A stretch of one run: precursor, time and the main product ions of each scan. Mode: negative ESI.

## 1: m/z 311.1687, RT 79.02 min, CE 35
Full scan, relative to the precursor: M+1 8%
mz,intensity
293.2588,106
267.0733,54
247.2130,47
197.0079,55
184.0396,88
182.9736,999
170.0357,44

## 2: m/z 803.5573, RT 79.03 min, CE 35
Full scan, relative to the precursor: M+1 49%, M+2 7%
mz,intensity
776.0897,42
758.1794,335
744.9531,200
744.2540,999
740.2678,54

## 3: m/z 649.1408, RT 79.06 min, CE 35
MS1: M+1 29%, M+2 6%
mz,intensity
605.1284,999

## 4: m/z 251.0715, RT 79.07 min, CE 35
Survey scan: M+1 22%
mz,intensity
235.0405,86
233.2060,999
223.1515,683
222.1550,355
209.1454,86
208.1864,272
207.1258,785
206.2200,148
205.1886,170
202.9570,83
194.0699,336
192.9307,90
178.9228,90
137.0879,317

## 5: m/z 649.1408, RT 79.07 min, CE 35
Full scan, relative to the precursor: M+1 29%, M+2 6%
mz,intensity
636.0367,53
606.2812,999
605.5546,172

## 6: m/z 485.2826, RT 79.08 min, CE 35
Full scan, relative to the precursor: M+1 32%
mz,intensity
471.3138,487
470.3213,999
469.4994,578
430.3108,407
429.3280,368
428.4179,221
427.6724,69
423.4219,110
422.3874,514
421.3143,242
414.3148,145
387.3476,46
281.1867,189
280.0874,382

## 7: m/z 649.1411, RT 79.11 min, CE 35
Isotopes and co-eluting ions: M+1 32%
mz,intensity
605.2910,999

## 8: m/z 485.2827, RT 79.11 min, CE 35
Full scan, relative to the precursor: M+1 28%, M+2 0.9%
mz,intensity
471.4788,97
470.3169,726
469.2782,999
455.3152,54
430.4274,71
429.4215,370
428.2576,237
427.2726,63
422.4699,122
421.3613,454
413.3372,60
281.2456,79
280.1939,485

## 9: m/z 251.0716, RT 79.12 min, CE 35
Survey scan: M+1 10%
mz,intensity
233.1841,424
223.1799,576
222.1106,303
219.1671,67
209.2652,260
208.0026,178
207.0751,999
205.1809,83
194.0594,241
193.1689,98
166.1356,125
165.0277,79
153.0940,87
137.1243,383

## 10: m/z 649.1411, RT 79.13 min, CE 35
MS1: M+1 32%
mz,intensity
622.5834,41
606.1917,999
605.5217,255
604.5659,161
603.0034,58

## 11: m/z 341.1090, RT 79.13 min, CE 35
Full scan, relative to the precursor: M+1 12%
mz,intensity
325.3326,360
323.4035,685
322.6595,171
305.3712,87
297.2118,186
279.1478,235
184.0593,122
183.0777,138
179.0181,999
160.8747,220
142.9296,184
130.9498,79
118.9676,157
113.0561,141

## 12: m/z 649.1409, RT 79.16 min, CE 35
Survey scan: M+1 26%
mz,intensity
605.1621,999

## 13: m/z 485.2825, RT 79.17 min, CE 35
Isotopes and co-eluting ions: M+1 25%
mz,intensity
471.4262,109
470.3332,612
469.2841,999
430.3020,79
429.3306,388
428.2726,284
427.3264,77
422.3510,123
421.3536,442
386.2653,67
281.2335,82
280.1698,475
256.2899,101
255.2073,68

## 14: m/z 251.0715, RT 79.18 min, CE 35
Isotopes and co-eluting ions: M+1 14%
mz,intensity
233.2869,935
223.2128,689
222.0970,305
209.1242,257
208.0782,290
207.1666,999
194.0603,258
193.1711,231
189.1454,121
165.1020,380
163.1546,128
153.0865,164
149.1056,238
137.0682,532

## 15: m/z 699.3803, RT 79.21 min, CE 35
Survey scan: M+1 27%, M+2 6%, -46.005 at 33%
mz,intensity
653.1729,999
397.2294,62

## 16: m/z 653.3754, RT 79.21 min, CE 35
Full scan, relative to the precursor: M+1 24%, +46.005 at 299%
mz,intensity
415.1785,368
397.2005,999
305.0247,55
287.1091,46
235.0804,99

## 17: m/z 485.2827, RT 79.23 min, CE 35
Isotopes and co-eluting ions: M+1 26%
mz,intensity
471.3503,108
470.2866,674
469.3272,999
455.3958,70
430.3468,88
429.2838,435
428.2830,226
427.3510,79
422.4646,165
421.3588,415
413.2917,73
280.1216,460
256.3015,109
255.2524,76

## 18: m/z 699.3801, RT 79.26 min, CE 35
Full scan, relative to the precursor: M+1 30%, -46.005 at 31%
mz,intensity
653.1627,999
397.2197,85

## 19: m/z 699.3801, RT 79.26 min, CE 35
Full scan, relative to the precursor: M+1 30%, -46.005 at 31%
mz,intensity
684.5802,41
681.5590,114
654.3401,999
653.4280,335
396.9508,67

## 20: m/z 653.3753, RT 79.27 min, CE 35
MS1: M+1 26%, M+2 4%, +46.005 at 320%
mz,intensity
415.2002,351
397.1520,999
305.1997,53
235.1973,59

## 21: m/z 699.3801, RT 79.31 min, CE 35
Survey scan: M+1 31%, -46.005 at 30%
mz,intensity
681.5807,142
654.1875,999
653.5653,686
652.7482,67
632.3228,51
468.3094,41
467.3180,50
431.4033,47

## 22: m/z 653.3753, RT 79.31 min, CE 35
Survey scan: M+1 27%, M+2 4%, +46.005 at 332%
mz,intensity
415.2155,381
397.1273,999
305.2098,55
235.1624,66

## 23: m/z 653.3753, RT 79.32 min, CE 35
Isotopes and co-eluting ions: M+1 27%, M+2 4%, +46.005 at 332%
mz,intensity
416.2159,309
415.1489,390
398.1949,782
397.1600,999
305.0952,43
235.0810,95

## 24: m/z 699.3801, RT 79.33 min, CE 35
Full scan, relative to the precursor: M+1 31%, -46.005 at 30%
mz,intensity
683.3112,66
682.4203,92
659.1288,60
655.0336,999
468.2704,74
439.2427,42
399.2413,64
398.2314,50
341.2274,64

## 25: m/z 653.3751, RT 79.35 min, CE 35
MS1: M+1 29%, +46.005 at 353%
mz,intensity
416.2325,210
415.2168,364
398.2247,554
397.1857,999
306.1733,40
305.1926,58
287.1816,61
235.0923,43

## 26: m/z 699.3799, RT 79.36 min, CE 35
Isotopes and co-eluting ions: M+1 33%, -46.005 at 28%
mz,intensity
685.2674,208
683.3126,184
681.1412,408
674.1805,127
655.1926,999
654.2646,165
653.2496,272
639.4358,144
553.1897,173
543.3329,149
539.3507,243
531.6473,164
469.5079,252
367.0573,159

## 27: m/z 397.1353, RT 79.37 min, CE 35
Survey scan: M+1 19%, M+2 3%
mz,intensity
379.0984,404
361.1687,312
323.1552,269
305.1922,335
287.0801,238
277.0811,311
263.1786,134
253.1753,199
235.1609,999
221.1139,180
217.0617,109
160.9456,197
143.0571,190
125.0827,112

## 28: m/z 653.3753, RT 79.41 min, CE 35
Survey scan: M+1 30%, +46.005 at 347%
mz,intensity
416.2220,215
415.1722,307
398.2593,603
397.2214,999
305.2362,75
287.1575,48
235.1233,67

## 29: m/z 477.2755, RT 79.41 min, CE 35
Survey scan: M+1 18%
mz,intensity
279.2346,999

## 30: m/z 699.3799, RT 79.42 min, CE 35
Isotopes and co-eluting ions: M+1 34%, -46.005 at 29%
mz,intensity
686.9132,100
685.8583,179
683.5070,370
682.3466,276
670.5098,255
657.2255,197
655.4647,999
654.6045,235
537.9789,193
507.1996,141
468.1393,172
329.7202,130
287.3486,138
249.2141,137

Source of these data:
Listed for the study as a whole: Petroselinum crispum, blank sample
Acquired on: LTQ-FT (Thermo Fisher Scientific)
Run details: organism: Petroselinum crispum; cultivar: Paramount; treatment: greenhouse grown, 15N labeled; tissue: shoot
Project: LC-MS analysis of parsley
Repository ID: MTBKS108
